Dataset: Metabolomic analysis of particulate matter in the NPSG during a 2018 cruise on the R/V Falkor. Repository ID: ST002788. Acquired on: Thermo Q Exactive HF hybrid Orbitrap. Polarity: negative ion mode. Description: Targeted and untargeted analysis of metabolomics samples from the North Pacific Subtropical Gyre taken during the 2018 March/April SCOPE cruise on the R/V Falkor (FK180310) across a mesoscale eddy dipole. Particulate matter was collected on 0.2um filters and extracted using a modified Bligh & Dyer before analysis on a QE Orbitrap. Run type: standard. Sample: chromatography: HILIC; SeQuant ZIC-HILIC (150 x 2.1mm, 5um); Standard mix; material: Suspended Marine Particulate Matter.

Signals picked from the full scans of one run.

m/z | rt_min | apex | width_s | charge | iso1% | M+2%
148.051 | 8.11 | 4.6e5 | 10 | - | - | -
134.035 | 8.11 | 4.6e5 | 13 | - | - | -
68.013 | 8.11 | 4.5e5 | 4 | - | - | -
136.051 | 8.11 | 4.5e5 | 14 | - | - | -
65.013 | 8.11 | 4.3e5 | 5 | - | - | -
82.029 | 8.11 | 3.9e5 | 4 | - | - | -
163.062 | 8.11 | 3.8e5 | 8 | - | - | -
171.067 | 8.11 | 3.8e5 | 13 | - | - | -
122.035 | 8.11 | 3.6e5 | 6 | - | - | -
81.045 | 8.11 | 3.6e5 | 4 | - | - | -
159.066 | 8.11 | 3.4e5 | 6 | - | - | -
133.051 | 8.11 | 3.4e5 | 13 | - | - | -
186.078 | 8.11 | 3.1e5 | 15 | - | - | -
300.009 | 8.11 | 2.9e5 | 15 | - | - | -
107.024 | 8.11 | 2.8e5 | 11 | - | - | -
124.051 | 8.11 | 2.7e5 | 10 | - | - | -
149.046 | 8.11 | 2.5e5 | 12 | - | - | -
147.067 | 8.11 | 2.5e5 | 15 | - | - | -
90.009 | 8.11 | 2.2e5 | 17 | - | - | -
172.062 | 8.11 | 2.2e5 | 10 | - | - | -
146.071 | 8.11 | 2.1e5 | 31 | - | - | -
189.077 | 8.11 | 2.0e5 | 23 | - | - | -
96.056 | 8.11 | 2.0e5 | 10 | - | - | -
97.040 | 8.11 | 1.8e5 | 19 | - | - | -
108.019 | 8.11 | 1.8e5 | 7 | - | - | -
114.018 | 8.11 | 1.8e5 | 20 | - | - | -
198.078 | 8.11 | 1.6e5 | 16 | - | - | -
93.008 | 8.11 | 1.5e5 | 18 | - | - | -
74.024 | 8.11 | 1.3e5 | 13 | - | - | -
146.035 | 8.11 | 1.3e5 | 7 | - | - | -
225.089 | 8.11 | 1.2e5 | 7 | - | - | -
79.956 | 8.11 | 1.0e5 | 6 | - | - | -
390.821 | 8.11 | 9.2e4 | 11 | - | - | -
60.869 | 8.13 | 5.2e5 | 6 | - | - | -
149.994 | 8.13 | 1.5e5 | 25 | - | - | -
245.103 | 8.13 | 1.2e5 | 6 | - | - | -
128.034 | 8.13 | 1.1e5 | 51 | - | - | -
99.008 | 8.13 | 9.0e4 | 10 | - | - | -
191.093 | 8.13 | 7.4e4 | 7 | - | - | -
169.849 | 8.14 | 3.5e5 | 16 | - | - | -
167.851 | 8.14 | 2.9e5 | 13 | - | - | -
302.007 | 8.14 | 2.6e5 | 13 | - | - | -
89.023 | 8.14 | 1.1e5 | 14 | - | - | -
273.134 | 8.14 | 9.8e4 | 5 | - | - | -
224.762 | 8.14 | 9.6e4 | 6 | - | - | -
152.970 | 8.17 | 1.6e5 | 31 | - | - | -
178.002 | 8.19 | 1.1e5 | 8 | - | - | -
392.820 | 8.20 | 1.3e5 | 11 | - | - | -
101.034 | 8.20 | 7.5e4 | 9 | - | - | -
60.979 | 8.23 | 1.7e5 | 6 | - | - | -
322.065 | 8.26 | 3.6e5 | 14 | - | - | -
213.073 | 8.26 | 1.1e5 | 33 | - | - | -
65.997 | 8.28 | 2.6e5 | 11 | - | - | -
121.040 | 8.28 | 1.5e5 | 31 | - | - | -
108.019 | 8.28 | 1.2e5 | 5 | - | - | -
79.956 | 8.29 | 1.3e5 | 16 | - | - | -
213.089 | 8.31 | 6.9e4 | 8 | - | - | -
119.034 | 8.31 | 6.6e4 | 5 | - | - | -
134.960 | 8.32 | 4.6e5 | 92 | - | - | -
61.003 | 8.32 | 3.2e5 | 17 | - | - | -
328.906 | 8.32 | 1.1e5 | 5 | - | - | -
171.138 | 8.34 | 9.6e4 | 8 | - | - | -
146.024 | 8.34 | 6.6e4 | 11 | - | - | -
194.981 | 8.35 | 1.3e5 | 14 | - | - | -
263.114 | 8.37 | 1.4e5 | 99 | - | - | -
60.016 | 8.37 | 9.7e4 | 7 | - | - | -
61.027 | 8.41 | 2.7e5 | 30 | - | - | -
101.034 | 8.41 | 8.7e4 | 6 | - | - | -
172.957 | 8.45 | 5.2e5 | 5 | - | - | -
66.009 | 8.45 | 4.3e5 | 5 | - | - | -
100.984 | 8.45 | 2.7e5 | 6 | - | - | -
85.998 | 8.45 | 2.5e5 | 6 | - | - | -
346.872 | 8.45 | 2.4e5 | 9 | - | - | -
105.935 | 8.45 | 2.3e5 | 8 | - | - | -
116.927 | 8.45 | 2.2e5 | 11 | - | - | -
137.035 | 8.45 | 2.0e5 | 14 | - | - | -
562.874 | 8.45 | 1.7e5 | 30 | - | - | -
60.974 | 8.45 | 1.6e5 | 13 | - | - | -
256.947 | 8.45 | 1.5e5 | 13 | - | - | -
213.149 | 8.46 | 8.1e4 | 4 | - | - | -
117.091 | 8.48 | 1.0e5 | 18 | - | - | -
84.008 | 8.50 | 1.5e5 | 16 | - | - | -
289.093 | 8.52 | 1.5e5 | 17 | - | - | -
68.013 | 8.53 | 4.9e5 | 8 | - | - | -
131.035 | 8.53 | 4.0e5 | 15 | - | - | -
157.051 | 8.53 | 3.6e5 | 8 | - | - | -
163.062 | 8.53 | 3.6e5 | 13 | - | - | -
61.027 | 8.53 | 2.5e5 | 7 | - | - | -
95.024 | 8.53 | 2.4e5 | 15 | - | - | -
90.009 | 8.53 | 1.8e5 | 6 | - | - | -
162.066 | 8.53 | 1.7e5 | 23 | - | - | -
187.062 | 8.53 | 1.5e5 | 6 | - | - | -
177.077 | 8.53 | 1.5e5 | 21 | - | - | -
146.071 | 8.53 | 1.4e5 | 16 | - | - | -
198.078 | 8.53 | 1.4e5 | 10 | - | - | -
96.056 | 8.53 | 1.4e5 | 4 | - | - | -
107.037 | 8.53 | 1.1e5 | 6 | - | - | -
157.015 | 8.53 | 9.8e4 | 7 | - | - | -
133.059 | 8.53 | 8.7e4 | 7 | - | - | -
213.073 | 8.55 | 1.1e5 | 23 | - | - | -
311.897 | 8.55 | 9.9e4 | 12 | - | - | -
307.140 | 8.55 | 9.7e4 | 10 | - | - | -
120.056 | 8.58 | 4.7e5 | 9 | - | - | -
118.040 | 8.58 | 3.7e5 | 8 | - | - | -
171.067 | 8.58 | 3.2e5 | 8 | - | - | -
116.047 | 8.58 | 1.9e5 | 8 | - | - | -
93.008 | 8.58 | 1.5e5 | 13 | - | - | -
172.062 | 8.58 | 1.4e5 | 19 | - | - | -
144.056 | 8.58 | 1.4e5 | 14 | - | - | -
119.024 | 8.58 | 1.3e5 | 5 | - | - | -
160.051 | 8.58 | 1.2e5 | 5 | - | - | -
61.037 | 8.58 | 1.1e5 | 8 | - | - | -
171.138 | 8.59 | 7.4e4 | 6 | - | - | -
65.013 | 8.61 | 5.3e5 | 4 | - | - | -
82.029 | 8.61 | 5.3e5 | 4 | - | - | -
148.051 | 8.61 | 4.7e5 | 8 | - | - | -
136.051 | 8.61 | 4.6e5 | 4 | - | - | -
105.045 | 8.61 | 4.4e5 | 8 | - | - | -
123.055 | 8.61 | 3.6e5 | 13 | - | - | -
134.035 | 8.61 | 3.4e5 | 13 | - | - | -
110.035 | 8.61 | 2.9e5 | 5 | - | - | -
138.066 | 8.61 | 2.6e5 | 12 | - | - | -
175.061 | 8.61 | 2.5e5 | 5 | - | - | -
124.051 | 8.61 | 2.5e5 | 6 | - | - | -
133.051 | 8.61 | 2.3e5 | 15 | - | - | -
149.994 | 8.61 | 1.3e5 | 25 | - | - | -
96.008 | 8.61 | 8.2e4 | 7 | - | - | -
215.074 | 8.64 | 8.1e4 | 15 | - | - | -
60.974 | 8.65 | 1.5e5 | 25 | - | - | -
89.023 | 8.65 | 1.2e5 | 16 | - | - | -
61.027 | 8.67 | 2.5e5 | 36 | - | - | -
61.010 | 8.67 | 1.2e5 | 25 | - | - | -
75.008 | 8.67 | 1.2e5 | 19 | - | - | -
60.967 | 8.69 | 4.4e5 | 7 | - | - | -
157.051 | 8.69 | 2.5e5 | 9 | - | - | -
61.036 | 8.69 | 2.2e5 | 39 | - | - | -
257.048 | 8.69 | 1.4e5 | 14 | - | - | -
114.019 | 8.69 | 1.2e5 | 43 | - | - | -
201.077 | 8.69 | 1.0e5 | 11 | - | - | -
90.009 | 8.70 | 2.1e5 | 6 | - | - | -
121.040 | 8.70 | 8.3e4 | 9 | - | - | -
333.156 | 8.71 | 6.4e4 | 5 | - | - | -
183.044 | 8.73 | 1.7e5 | 11 | - | - | -
154.946 | 8.73 | 1.3e5 | 23 | - | - | -
214.080 | 8.73 | 1.1e5 | 13 | - | - | -
119.034 | 8.74 | 1.9e5 | 16 | - | - | -
144.056 | 8.74 | 1.2e5 | 9 | - | - | -
307.140 | 8.74 | 9.5e4 | 19 | - | - | -
182.047 | 8.76 | 1.8e5 | 12 | - | - | -
171.102 | 8.76 | 8.6e4 | 12 | - | - | -
61.002 | 8.79 | 4.5e5 | 8 | - | - | -
61.010 | 8.79 | 1.6e5 | 24 | - | - | -
61.998 | 8.79 | 1.5e5 | 10 | - | - | -
142.962 | 8.79 | 6.6e4 | 9 | - | - | -
213.149 | 8.80 | 1.2e5 | 26 | - | - | -
128.034 | 8.80 | 9.9e4 | 10 | - | - | -
134.985 | 8.80 | 6.8e4 | 8 | - | - | -
61.017 | 8.82 | 4.3e5 | 5 | - | - | -
123.901 | 8.82 | 3.5e5 | 10 | - | - | -
61.036 | 8.82 | 2.4e5 | 19 | - | - | -
134.985 | 8.82 | 1.0e5 | 20 | - | - | -
311.897 | 8.82 | 9.1e4 | 8 | - | - | -
157.015 | 8.83 | 1.2e5 | 21 | - | - | -
346.872 | 8.87 | 2.0e5 | 16 | - | - | -
125.899 | 8.87 | 1.9e5 | 14 | - | - | -
136.978 | 8.87 | 1.3e5 | 59 | - | - | -
83.993 | 8.87 | 9.5e4 | 19 | - | - | -
348.869 | 8.88 | 1.6e5 | 23 | - | - | -
99.008 | 8.88 | 9.6e4 | 10 | - | - | -
84.008 | 8.90 | 9.4e4 | 15 | - | - | -
201.113 | 8.90 | 7.6e4 | 12 | - | - | -
65.997 | 8.91 | 1.7e5 | 7 | - | - | -
74.024 | 8.91 | 1.4e5 | 7 | - | - | -
322.115 | 8.91 | 1.3e5 | 21 | - | - | -
89.023 | 8.91 | 9.7e4 | 19 | - | - | -
171.067 | 8.93 | 3.5e5 | 11 | - | - | -
136.051 | 8.93 | 2.9e5 | 9 | - | - | -
133.051 | 8.93 | 2.7e5 | 8 | - | - | -
163.062 | 8.93 | 2.6e5 | 11 | - | - | -
147.067 | 8.93 | 2.1e5 | 10 | - | - | -
90.009 | 8.93 | 2.0e5 | 6 | - | - | -
93.008 | 8.93 | 1.3e5 | 6 | - | - | -
146.035 | 8.93 | 1.1e5 | 9 | - | - | -
172.062 | 8.93 | 1.1e5 | 6 | - | - | -
210.078 | 8.93 | 9.5e4 | 7 | - | - | -
262.093 | 8.94 | 4.8e5 | 20 | - | - | -
202.072 | 8.94 | 1.5e5 | 22 | - | - | -
304.104 | 8.94 | 1.1e5 | 28 | - | - | -
256.947 | 8.94 | 1.0e5 | 24 | - | - | -
157.051 | 8.97 | 3.2e5 | 8 | - | - | -
122.035 | 8.97 | 2.5e5 | 11 | - | - | -
60.957 | 8.97 | 2.5e5 | 48 | - | - | -
175.062 | 8.97 | 2.4e5 | 11 | - | - | -
149.046 | 8.97 | 1.3e5 | 6 | - | - | -
71.013 | 8.97 | 1.1e5 | 18 | - | - | -
117.055 | 8.97 | 1.0e5 | 12 | - | - | -
117.003 | 8.97 | 8.2e4 | 14 | - | - | -
137.035 | 8.97 | 7.2e4 | 7 | - | - | -
131.035 | 8.99 | 4.0e5 | 8 | - | - | -
121.051 | 8.99 | 3.9e5 | 8 | - | - | -
